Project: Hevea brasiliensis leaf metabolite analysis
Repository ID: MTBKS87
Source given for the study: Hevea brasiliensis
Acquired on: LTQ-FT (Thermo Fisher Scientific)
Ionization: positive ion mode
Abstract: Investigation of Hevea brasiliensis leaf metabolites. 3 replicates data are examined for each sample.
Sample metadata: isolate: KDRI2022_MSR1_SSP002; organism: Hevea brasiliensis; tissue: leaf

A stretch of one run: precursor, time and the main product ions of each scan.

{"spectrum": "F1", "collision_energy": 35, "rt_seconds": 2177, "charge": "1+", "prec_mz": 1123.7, "mz": [994.6, 1065.6, 1105.7], "rel_int": [762, 9999, 2457]}

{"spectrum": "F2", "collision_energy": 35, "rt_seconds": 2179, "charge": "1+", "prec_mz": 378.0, "mz": [310.0], "rel_int": [9999]}

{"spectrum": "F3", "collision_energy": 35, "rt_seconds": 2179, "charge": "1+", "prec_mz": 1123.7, "mz": [994.6, 1065.6, 1105.6], "rel_int": [723, 9999, 2458]}

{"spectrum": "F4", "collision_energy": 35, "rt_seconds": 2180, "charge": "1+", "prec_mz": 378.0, "mz": [310.0], "rel_int": [9999]}

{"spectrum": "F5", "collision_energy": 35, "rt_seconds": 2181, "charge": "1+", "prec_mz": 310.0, "mz": [177.1, 202.0, 203.9, 208.1, 209.1, 244.1, 245.2, 246.1, 247.1, 268.0, 282.0], "rel_int": [575, 998, 1874, 419, 655, 2822, 599, 5405, 767, 5239, 9999]}

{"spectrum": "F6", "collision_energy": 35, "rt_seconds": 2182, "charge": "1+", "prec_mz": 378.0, "mz": [310.0], "rel_int": [9999]}

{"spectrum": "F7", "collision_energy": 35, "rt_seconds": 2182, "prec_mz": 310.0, "mz": [177.0, 202.0, 204.0, 208.1, 209.1, 244.1, 245.2, 246.1, 247.1, 267.9, 282.0], "rel_int": [540, 1040, 1927, 431, 615, 2917, 639, 5629, 882, 5400, 9999]}

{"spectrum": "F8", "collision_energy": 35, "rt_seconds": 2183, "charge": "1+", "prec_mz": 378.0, "mz": [310.0], "rel_int": [9999]}

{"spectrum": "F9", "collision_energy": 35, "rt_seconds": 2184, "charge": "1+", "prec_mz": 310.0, "mz": [177.0, 202.0, 204.0, 208.1, 209.1, 244.1, 245.1, 246.1, 247.1, 267.9, 282.0], "rel_int": [523, 974, 1893, 491, 603, 2761, 668, 5683, 846, 5190, 9999]}

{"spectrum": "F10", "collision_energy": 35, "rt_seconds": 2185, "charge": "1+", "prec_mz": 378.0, "mz": [310.0], "rel_int": [9999]}

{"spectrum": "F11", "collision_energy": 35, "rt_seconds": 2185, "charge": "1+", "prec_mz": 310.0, "mz": [177.1, 202.1, 204.0, 208.0, 209.1, 244.0, 245.2, 246.1, 247.1, 267.9, 282.0], "rel_int": [535, 991, 1910, 485, 747, 3061, 708, 5405, 747, 5151, 9999]}

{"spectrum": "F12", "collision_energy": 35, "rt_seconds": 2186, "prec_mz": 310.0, "mz": [177.0, 202.1, 203.9, 208.1, 209.1, 244.1, 245.1, 246.1, 247.1, 267.9, 282.0], "rel_int": [588, 976, 1941, 467, 578, 2778, 605, 5429, 826, 5034, 9999]}

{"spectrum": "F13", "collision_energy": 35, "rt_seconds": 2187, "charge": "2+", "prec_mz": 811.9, "mz": [666.3, 667.0, 680.3, 680.9, 681.5, 723.1, 728.6, 736.8, 737.5, 788.7, 789.5, 793.6, 794.4, 802.7, 1065.5, 1066.5, 1067.5, 1164.5, 1165.6, 1166.6, 1167.6, 1222.6, 1223.6], "rel_int": [1526, 1236, 4724, 3571, 858, 2239, 608, 8549, 9999, 2898, 512, 975, 909, 810, 459, 779, 480, 879, 1922, 1226, 413, 764, 646]}

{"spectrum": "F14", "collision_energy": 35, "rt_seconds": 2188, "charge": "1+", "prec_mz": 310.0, "mz": [177.0, 202.0, 204.1, 208.1, 209.1, 244.0, 245.2, 246.1, 247.0, 267.9, 282.0], "rel_int": [547, 914, 1754, 519, 574, 2744, 676, 5566, 817, 5224, 9999]}

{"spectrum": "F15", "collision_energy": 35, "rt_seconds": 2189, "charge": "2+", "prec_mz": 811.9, "mz": [666.3, 667.0, 680.3, 681.1, 723.1, 728.1, 728.8, 736.8, 737.5, 788.7, 789.5, 793.7, 794.5, 802.2, 995.5, 1065.5, 1066.5, 1067.5, 1164.6, 1165.6, 1166.6, 1222.6, 1223.5], "rel_int": [1286, 1084, 6083, 4265, 2306, 643, 451, 9550, 9999, 3479, 600, 1070, 1011, 951, 494, 485, 972, 631, 1102, 2121, 1446, 861, 831]}

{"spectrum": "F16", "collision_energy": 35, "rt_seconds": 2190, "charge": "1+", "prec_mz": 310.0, "mz": [177.0, 202.0, 204.1, 208.1, 209.1, 244.1, 245.2, 246.1, 247.1, 268.0, 281.2, 282.0], "rel_int": [698, 1105, 1846, 517, 676, 3025, 945, 6118, 948, 5561, 659, 9999]}

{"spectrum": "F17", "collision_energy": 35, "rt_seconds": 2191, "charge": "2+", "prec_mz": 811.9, "mz": [666.3, 667.0, 680.2, 681.0, 723.2, 728.2, 736.8, 737.5, 788.7, 789.5, 793.7, 794.4, 802.3, 995.6, 1066.5, 1067.6, 1164.5, 1165.5, 1166.6, 1222.6, 1223.6], "rel_int": [1377, 1175, 4314, 5073, 2308, 615, 8549, 9999, 2829, 599, 1042, 868, 967, 405, 858, 714, 912, 1874, 1462, 752, 751]}

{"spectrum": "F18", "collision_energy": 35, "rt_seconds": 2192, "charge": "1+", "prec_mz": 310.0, "mz": [177.0, 202.0, 204.0, 208.1, 209.1, 244.1, 245.2, 246.1, 247.1, 268.0, 282.0], "rel_int": [534, 1000, 2021, 552, 570, 2856, 607, 5683, 846, 5131, 9999]}

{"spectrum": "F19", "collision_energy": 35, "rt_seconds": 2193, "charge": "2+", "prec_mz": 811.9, "mz": [666.3, 667.1, 680.3, 681.1, 723.1, 728.1, 737.0, 738.0, 788.7, 793.7, 802.6, 1066.5, 1164.5, 1165.5, 1166.6, 1222.6], "rel_int": [857, 605, 3371, 2202, 1286, 501, 9999, 909, 1972, 609, 527, 538, 545, 1399, 738, 536]}

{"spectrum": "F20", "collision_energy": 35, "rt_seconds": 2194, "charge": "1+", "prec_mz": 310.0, "mz": [177.0, 202.0, 204.0, 208.1, 209.1, 244.1, 245.1, 246.1, 247.1, 268.0, 282.0], "rel_int": [554, 1000, 1916, 482, 628, 2788, 493, 5912, 846, 5165, 9999]}

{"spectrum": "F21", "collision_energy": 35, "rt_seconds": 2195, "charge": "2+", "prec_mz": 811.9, "mz": [666.3, 667.0, 680.3, 681.0, 723.1, 737.0, 738.0, 788.6, 793.7, 802.6, 1066.5, 1164.5, 1165.6, 1166.5, 1222.6], "rel_int": [970, 502, 3711, 1676, 1409, 9999, 618, 1931, 785, 462, 618, 627, 1474, 565, 634]}

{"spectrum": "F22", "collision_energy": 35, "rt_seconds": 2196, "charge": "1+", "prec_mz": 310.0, "mz": [177.0, 202.1, 204.1, 208.1, 209.1, 244.1, 245.2, 246.1, 247.1, 267.9, 282.0], "rel_int": [578, 877, 1869, 415, 552, 2837, 670, 5805, 900, 5263, 9999]}

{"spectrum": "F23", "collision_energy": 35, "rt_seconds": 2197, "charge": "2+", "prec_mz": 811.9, "mz": [666.3, 667.1, 680.3, 681.0, 722.9, 723.6, 728.2, 736.8, 737.5, 788.4, 789.1, 793.7, 794.4, 802.3, 995.5, 1065.5, 1066.5, 1164.5, 1165.6, 1166.6, 1222.6, 1223.6], "rel_int": [1438, 690, 5278, 2422, 1285, 871, 662, 9999, 5703, 1797, 1472, 1061, 521, 1194, 445, 520, 888, 884, 2068, 1000, 906, 501]}

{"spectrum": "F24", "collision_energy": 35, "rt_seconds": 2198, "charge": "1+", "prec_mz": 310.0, "mz": [177.0, 202.0, 204.1, 208.1, 209.1, 244.1, 245.2, 246.1, 247.1, 267.9, 282.0], "rel_int": [551, 914, 1756, 507, 604, 2998, 690, 5795, 904, 5009, 9999]}

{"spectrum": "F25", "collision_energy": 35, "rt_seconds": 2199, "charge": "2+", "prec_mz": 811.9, "mz": [666.3, 667.0, 680.3, 681.1, 723.1, 728.2, 737.1, 738.0, 788.3, 789.1, 793.8, 794.6, 802.2, 1066.5, 1164.7, 1165.6, 1166.6, 1222.6], "rel_int": [783, 649, 3195, 2383, 1307, 454, 9999, 980, 814, 1243, 601, 440, 537, 598, 612, 1236, 736, 535]}

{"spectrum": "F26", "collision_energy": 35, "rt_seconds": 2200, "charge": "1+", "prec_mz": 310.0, "mz": [177.1, 202.1, 204.0, 208.1, 209.1, 244.1, 245.2, 246.1, 247.1, 267.9, 282.0], "rel_int": [582, 1011, 1954, 448, 630, 2810, 852, 5580, 853, 5595, 9999]}

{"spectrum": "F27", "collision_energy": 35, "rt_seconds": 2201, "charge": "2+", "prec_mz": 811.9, "mz": [666.2, 667.0, 680.2, 681.0, 723.2, 728.6, 736.7, 737.5, 788.3, 789.1, 793.8, 794.6, 802.2, 1065.4, 1066.5, 1067.5, 1164.5, 1165.6, 1166.6, 1222.6, 1223.6], "rel_int": [889, 1277, 4240, 4255, 1926, 812, 6840, 9999, 711, 2198, 929, 665, 743, 424, 759, 514, 797, 1870, 1560, 708, 571]}

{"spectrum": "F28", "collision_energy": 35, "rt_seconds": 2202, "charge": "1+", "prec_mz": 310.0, "mz": [177.0, 202.0, 204.0, 208.1, 209.1, 244.1, 245.2, 246.1, 247.1, 268.0, 282.0], "rel_int": [545, 948, 1766, 526, 640, 2815, 713, 5546, 911, 5078, 9999]}

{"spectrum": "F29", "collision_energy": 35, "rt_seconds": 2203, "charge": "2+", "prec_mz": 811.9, "mz": [666.2, 667.0, 680.2, 681.0, 722.8, 723.6, 728.2, 728.9, 736.9, 737.6, 788.9, 794.1, 794.8, 802.6, 1066.6, 1067.5, 1164.6, 1165.6, 1166.6, 1222.5, 1223.6], "rel_int": [1035, 1284, 3740, 5361, 792, 1691, 467, 437, 7538, 9999, 3332, 1127, 474, 983, 709, 814, 697, 1706, 1935, 557, 889]}

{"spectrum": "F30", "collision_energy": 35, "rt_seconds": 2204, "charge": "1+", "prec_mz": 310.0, "mz": [177.0, 202.1, 204.0, 208.1, 209.1, 244.0, 245.2, 246.0, 247.1, 268.0, 282.0], "rel_int": [487, 935, 1769, 499, 596, 2922, 773, 5532, 806, 5317, 9999]}
